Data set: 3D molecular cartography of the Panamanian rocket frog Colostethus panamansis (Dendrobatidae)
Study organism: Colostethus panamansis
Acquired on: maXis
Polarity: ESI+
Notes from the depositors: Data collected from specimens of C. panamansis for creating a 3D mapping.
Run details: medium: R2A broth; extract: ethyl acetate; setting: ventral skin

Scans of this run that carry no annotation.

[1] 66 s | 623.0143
540.005 100
477.989 38
558.017 37
475.992 22
393.969 22
455.987 20
415.970 16
413.977 15
331.952 12
541.007 11
351.959 10
457.983 8
289.945 6
395.968 5
353.954 5
333.951 5
125.992 5
478.991 5
291.939 5
329.958 5
290.929 4
269.935 4

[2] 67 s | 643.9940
345.938 100
406.987 100
363.338 85
366.922 80
538.753 80
428.965 77
520.086 75
291.046 74
396.995 71
443.500 70
572.211 69
590.925 67

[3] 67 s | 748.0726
127.072 100
129.068 25
622.028 19
493.951 5
129.103 5
128.080 4
471.495 4
623.015 4
526.990 4
361.925 4
361.838 4
227.887 3
705.963 3
132.059 3
511.872 3
480.960 3
375.089 3
512.903 3
497.220 3
511.042 3
283.066 3

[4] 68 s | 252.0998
188.091 100
216.087 79
170.081 50
161.068 36
143.057 35
234.098 32
112.039 20
168.066 19
97.028 17
122.058 15
102.056 15
217.087 13
140.069 12
189.095 12
152.072 11
235.103 9
126.054 8
171.081 8
98.059 7
124.075 7
130.051 6
110.063 6
144.059 6
158.080 6
103.036 5
132.065 5
180.065 5
99.033 4

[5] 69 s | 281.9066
263.905 100
245.893 41
227.885 32
144.065 18
229.886 15
265.896 15
264.899 15
210.076 12
252.927 11
263.140 9
262.129 9
221.013 9
218.129 8
177.003 8
262.930 8
110.068 8
208.085 7
266.125 7
98.060 7
212.084 7
261.903 7
120.061 7
265.937 7
209.874 6
265.109 6
218.897 6
228.907 6
186.119 6

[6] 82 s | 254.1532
195.112 100
167.118 25
196.117 23
194.126 17
197.127 11
125.073 8
166.129 5
169.136 5
122.095 4
168.119 4
195.084 3
154.121 3
126.092 3
182.112 3
148.934 3
141.062 3
154.081 3
99.062 3
144.083 3
112.087 3
222.947 2
147.080 2
198.107 2
240.127 2
227.134 2
136.075 2
135.093 2
197.956 2

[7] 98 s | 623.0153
540.005 100
477.990 39
558.016 37
475.993 24
393.972 22
455.988 19
415.973 17
331.953 15
413.977 15
541.006 13
351.959 8
457.982 8
289.942 7
478.989 5
373.963 5
269.938 5
353.954 5
349.965 5
291.937 5

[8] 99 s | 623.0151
540.006 100
477.989 40
558.016 38
475.993 24
393.970 24
455.988 19
415.970 14
413.974 14
331.954 13
541.009 12
351.960 9
289.944 6
559.020 6
353.953 5
291.939 5
395.967 5
125.991 5
457.987 5
287.947 4
290.928 4

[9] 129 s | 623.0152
540.005 100
477.989 37
558.017 34
475.994 22
393.969 22
455.986 18
413.978 16
415.972 14
331.953 12
541.009 12
351.958 8
289.943 6
457.984 6
353.953 5
373.964 5
478.990 5
559.023 4
269.937 4
291.938 4

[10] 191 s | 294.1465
230.138 100
276.140 37
212.129 33
258.133 22
132.102 17
126.052 13
143.057 13
192.997 12
114.059 12
99.041 12
128.103 12
259.137 11
276.046 9
144.098 8
122.098 8
97.028 8
277.142 8
231.144 7
184.128 7
161.082 7
266.134 6
99.101 6
153.089 6
210.925 6
166.131 6
156.980 5
166.045 5
142.052 5

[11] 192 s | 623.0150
540.005 100
477.988 40
558.016 34
475.994 24
393.970 22
455.987 22
413.978 16
415.973 14
331.954 12
351.961 9
541.010 9
457.986 8
289.944 6
287.945 6
559.019 5
353.954 5
290.925 5

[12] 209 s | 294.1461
230.139 100
258.132 48
276.143 33
212.126 27
231.141 16
277.145 14
161.069 12
128.111 10
248.149 8
97.033 7
278.150 7
210.114 6
213.130 6
170.123 6
259.138 6
144.064 6
98.034 5
140.107 5
145.051 5
101.022 4
168.095 4
112.041 4
174.075 4
144.100 4
220.074 4
118.067 4
232.154 4
164.103 4

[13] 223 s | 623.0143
540.005 100
477.988 44
558.016 36
475.992 20
393.970 20
455.987 17
415.970 14
331.953 12
541.009 12
413.976 11
457.984 9
351.959 9
289.943 6
373.968 6
269.938 5
329.956 5
290.926 4
353.956 4

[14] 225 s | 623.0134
540.007 100
477.990 38
558.016 28
475.992 23
455.988 21
393.969 19
413.979 16
415.972 14
541.008 11
331.953 11
289.941 7
351.959 7
457.982 6
373.965 5
478.991 5
333.949 5
395.967 4
329.958 4
290.925 4
353.955 4

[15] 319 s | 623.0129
540.005 100
477.988 39
558.016 34
455.986 19
393.971 19
475.992 18
413.975 17
331.953 14
415.972 14
541.011 14
289.942 9
457.984 6
351.958 6
353.954 6
269.939 5
395.966 5
291.937 5

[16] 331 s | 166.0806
120.081 100
103.055 50
151.020 6
102.973 5
121.084 5
132.963 4
120.056 3
123.077 3
122.081 3
104.054 3
105.066 3

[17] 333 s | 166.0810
120.080 100
103.055 90
121.083 18
151.028 11
133.018 9
103.079 8
120.104 7
104.059 7
134.010 6
149.041 6
119.088 5
152.022 4

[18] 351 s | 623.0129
540.005 100
477.989 40
558.018 32
393.971 22
475.994 20
455.988 19
415.973 15
413.977 13
541.008 13
331.953 11
351.962 10
289.940 7
559.022 5
373.964 5
478.985 5
269.937 4
395.968 4
311.947 4

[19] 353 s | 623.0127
540.006 100
477.989 38
558.016 33
475.993 22
455.985 21
393.971 20
413.975 16
415.972 13
331.952 11
541.009 11
289.942 10
351.957 7
269.938 6
290.928 5
478.982 5
329.955 5

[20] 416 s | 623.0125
540.005 100
477.989 38
558.016 33
475.994 24
393.970 21
455.988 21
413.976 16
415.973 13
331.953 12
541.008 11
351.961 9
289.942 9
457.985 7
290.926 6
478.986 6
353.957 5
291.938 5
373.964 5
245.938 4
395.967 4

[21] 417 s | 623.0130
540.006 100
477.988 42
558.015 37
475.993 26
393.969 22
455.986 20
331.952 16
413.977 14
415.972 14
541.009 12
351.959 10
353.958 7
457.980 7
289.943 7
329.957 5
290.926 5
333.947 5
204.972 5
287.948 5
478.985 4

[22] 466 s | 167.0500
151.026 100
133.014 38
120.080 26
152.023 20
149.050 13
120.980 12
104.983 10
118.999 10
129.042 10
153.025 9
103.056 8
125.931 8
154.005 7

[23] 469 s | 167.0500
151.024 100
133.011 60
143.076 15
134.013 10
107.085 10
153.003 9
143.059 9
144.086 9
153.050 9
123.049 8
149.046 7

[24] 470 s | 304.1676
245.127 100
217.133 74
98.060 21
200.105 20
246.129 18
218.138 11
172.079 8
244.121 8
120.081 7
287.150 7
175.085 6
203.080 6
177.101 5
222.086 4
165.069 4
286.997 4
205.113 4
247.139 4
130.065 4
176.114 4
194.117 4
146.999 4
189.096 4
240.142 4
149.130 4
190.123 4
184.094 4
110.023 4

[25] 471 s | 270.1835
211.145 100
183.148 48
166.126 23
98.062 18
226.145 14
130.069 12
270.187 12
258.970 11
168.094 11
212.142 10
112.076 10
225.166 9
172.043 9
236.132 9
253.174 9
256.982 8
265.940 8
195.948 7
260.963 7
240.967 7
220.961 7
211.108 7
156.063 7
96.050 7
110.059 7
176.033 6
141.955 6
202.971 6

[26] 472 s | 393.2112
309.180 100
230.139 66
263.181 37
164.110 31
196.130 31
357.194 28
212.129 20
310.182 20
231.142 18
96.047 15
358.206 14
339.194 12
142.049 11
213.129 10
391.174 10
308.171 9
129.072 9
248.145 9
232.172 9
185.163 9
97.044 8
317.151 8
108.047 8
138.095 8
237.134 8
340.207 7
149.033 7
196.096 7

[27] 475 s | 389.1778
225.123 100
267.135 40
255.136 22
111.060 20
249.138 16
355.186 15
230.127 15
215.133 15
153.064 14
203.105 13
255.082 13
174.971 13
329.021 12
98.062 12
250.081 12
136.081 12
175.120 12
239.143 11
249.161 11
358.882 11
206.097 10
209.133 10
196.116 10
142.084 10
378.113 10
110.072 9
197.139 9
164.035 9

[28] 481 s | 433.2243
387.195 100
388.178 57
249.157 32
389.188 24
222.146 18
188.067 15
147.077 13
112.074 11
267.175 11
164.107 10
193.133 10
294.225 8
120.085 8
103.118 8
390.181 7
189.079 7
183.108 7
268.161 6
221.156 6
182.116 6
223.097 6
255.159 6
198.092 6
302.079 6
211.091 5
215.076 5
390.825 5
205.130 5

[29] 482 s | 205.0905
118.065 100
146.058 81
143.073 48
170.058 32
144.083 28
130.065 27
142.064 25
132.080 20
115.052 16
160.076 15
159.095 12
188.075 11
117.055 9
167.913 9
119.065 8
161.076 7
185.927 7
160.103 6
145.085 6
170.972 5
127.065 5
105.977 5
200.981 5
145.056 4
150.999 4
179.023 4
103.054 4
147.053 4

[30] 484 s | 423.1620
259.109 100
289.114 50
273.126 36
302.121 32
260.106 22
301.120 21
263.115 20
292.196 20
213.122 17
214.931 17
240.143 17
103.058 17
275.146 16
138.106 16
140.078 16
378.239 16
167.047 15
421.205 15
365.858 15
143.059 15
182.081 14
197.063 14
231.114 14
315.154 14
107.048 14
133.106 14
321.131 13
339.230 13

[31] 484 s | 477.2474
432.205 100
433.209 25
294.167 18
339.233 10
414.186 8
109.103 8
219.103 8
191.112 8
183.113 8
288.129 7
189.091 7
225.117 6
286.965 6
447.694 6
231.109 6
237.117 6
111.077 6
251.165 6
129.098 5
192.094 5
223.925 5
159.114 5
208.111 5
341.169 5
391.158 5
110.059 5
110.071 5
119.050 5

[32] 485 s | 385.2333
215.138 100
155.081 31
272.160 23
127.087 19
169.131 14
216.140 9
254.148 7
226.153 6
273.166 6
201.089 4
175.899 4
128.070 4
128.094 4
165.088 4
171.132 4
283.150 4
115.089 4
170.064 4
187.113 4
164.078 4
326.881 4
347.174 3
193.011 3
130.088 3
359.248 3
194.126 3
164.108 3
240.156 3

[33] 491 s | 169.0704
115.053 100
153.015 16
142.058 14
152.025 13
96.084 12
140.047 12
151.033 12
116.051 9
138.990 9
133.012 9
143.067 9
164.930 8
141.057 8

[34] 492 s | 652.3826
244.128 100
169.133 17
197.129 16
310.214 14
440.248 12
185.163 12
130.050 11
311.199 7
213.171 7
369.160 7
374.975 6
186.172 6
409.236 6
157.063 6
145.106 6
126.058 6
191.152 5
245.135 5
140.904 5
147.080 5
449.155 5
652.381 5
438.103 5
229.160 5
238.991 5
310.183 5
343.197 5
607.313 5

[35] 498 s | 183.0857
115.053 100
168.064 46
142.064 46
150.958 42
181.078 30
148.961 27
169.040 21
172.975 20
140.051 20
165.024 17
153.136 17
156.078 16
116.972 16
129.071 14

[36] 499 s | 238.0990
132.080 100
192.102 24
105.071 21
131.051 15
133.085 13
130.066 12
103.055 11
117.057 10
174.094 5
114.038 5
175.091 5
178.089 5
204.916 5
104.060 4
196.922 4
219.158 4
210.916 4
150.062 3
203.937 3
144.050 3
168.067 3
174.897 3
108.044 3
132.116 3
151.088 3

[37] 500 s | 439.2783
229.154 100
326.209 59
327.213 15
211.141 14
183.147 12
126.055 11
230.155 10
136.074 9
197.129 7
98.059 5
215.136 5
212.146 5
228.078 5
211.184 5
260.103 4
319.164 4
200.094 4
159.079 4
419.128 4
209.128 4
325.060 4
328.197 4
401.121 4
277.083 4
377.167 4
421.315 4
312.868 4
150.125 4

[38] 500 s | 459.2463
263.137 100
360.193 58
197.126 25
169.130 19
264.137 16
361.188 15
136.074 9
126.054 7
170.127 7
223.085 7
192.050 6
98.063 5
253.139 5
279.070 5
170.164 5
270.105 5
355.178 4
379.933 4
227.176 4
233.125 4
111.053 4
153.063 4
279.101 4
237.059 4
246.101 4
213.120 4
264.168 4
209.122 4

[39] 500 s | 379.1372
144.079 100
218.066 46
172.059 25
182.042 21
145.080 20
200.051 14
135.092 8
200.104 8
202.022 8
97.031 8
103.040 7
154.047 7
99.044 7
231.075 7
109.029 7
217.097 7
288.068 7
196.096 6
316.077 6
126.050 6
284.165 6
361.150 6
136.047 6
274.148 6
376.240 6
251.029 6
257.000 6
273.068 6

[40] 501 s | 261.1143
136.076 100
107.049 46
154.071 40
155.078 32
98.059 28
137.077 23
119.047 19
153.065 13
113.070 13
188.109 13
108.054 9
233.128 7
147.044 7
164.074 5
118.069 5
186.085 5
170.073 5
122.057 4
121.066 4
105.072 3
120.079 3
156.081 3
99.065 3
114.054 3
183.065 3
208.898 2
228.024 2
115.083 2

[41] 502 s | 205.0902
120.081 100
103.055 27
132.079 14
105.067 13
131.049 12
114.042 10
121.089 10
177.913 8
130.064 8
160.048 8
184.950 8
142.014 8
130.924 7
106.071 7
133.080 7
167.919 6
117.056 6
146.057 6
144.083 5
166.941 5

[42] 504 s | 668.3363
622.029 100
229.156 23
440.244 16
539.994 15
212.102 14
623.030 13
230.149 10
201.127 8
184.105 6
596.777 6
140.068 5
146.095 5
245.136 5
666.328 5
270.108 5
227.133 4
428.522 4
249.129 4
217.115 4
445.228 4
411.171 4
456.157 4
244.165 4
477.986 4
449.172 4
456.005 3
623.317 3
601.280 3

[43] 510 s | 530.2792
229.154 100
155.081 56
127.088 27
230.160 20
284.140 8
399.206 8
128.091 8
371.205 6
120.074 5
302.154 5
156.083 5
229.124 4
322.057 4
183.149 4
112.079 4
217.133 4
245.129 4
355.077 4
361.192 4
355.825 4
376.220 4
458.261 3
269.081 3
122.100 3
164.143 3
327.910 3
414.198 3
241.180 3

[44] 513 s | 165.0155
151.025 100
133.015 28
152.015 19
118.967 16
150.970 12

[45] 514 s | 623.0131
540.006 100
477.988 44
558.016 35
393.970 25
475.993 21
455.988 20
541.010 12
415.971 12
413.976 11
331.952 10
351.958 9
289.944 6
457.982 6
478.990 6
333.948 5
290.925 5
349.962 5
269.937 4

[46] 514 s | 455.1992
215.138 100
216.140 12
195.076 10
129.070 5
102.048 5
292.127 5
183.123 5
156.075 4
377.085 4
251.136 4
151.088 4
434.938 4
170.071 4
193.130 4
144.959 4
159.094 4
254.139 4
144.066 4
194.971 4
218.168 4
246.023 4
199.061 4
225.115 4
293.132 4
385.793 4
181.103 3
422.350 3
220.868 3

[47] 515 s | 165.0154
151.025 100
133.013 28
114.999 14
133.955 14
157.001 10

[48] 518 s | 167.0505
151.025 100
133.013 41
167.052 21
121.012 16
115.007 15
104.982 14
138.062 13
120.082 12
134.016 12

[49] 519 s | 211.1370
154.074 100
138.126 37
183.149 32
155.153 17
114.092 13
153.067 12
194.116 10
166.121 8
126.079 8
137.065 6
155.078 5
162.005 4
113.070 4
202.965 4
156.158 4
144.979 4
184.146 3
105.067 3
156.127 3
178.106 3
156.088 3
156.888 3
129.998 3
136.037 3
165.080 3
99.092 2
167.034 2
180.929 2

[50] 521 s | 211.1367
154.073 100
138.128 24
114.091 14
113.071 13
109.072 11
155.078 11
183.150 9
153.063 8
110.099 8
111.091 8
99.095 7
130.929 7
202.968 6
174.904 6
153.029 6
108.079 6
154.940 6
147.109 5
184.149 5
200.060 5
166.950 5
192.957 5
194.935 5
132.979 5
194.120 5
122.100 5
129.100 5
166.130 5

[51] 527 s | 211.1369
154.073 100
183.148 42
138.127 36
98.060 34
155.153 22
155.079 12
153.065 10
114.093 10
194.118 8
139.128 7
184.149 6
166.125 5
137.071 5
209.133 3
167.156 3
127.090 3
158.032 3
113.071 3
126.080 2
156.155 2
150.054 2
125.073 2
136.100 2
168.148 2
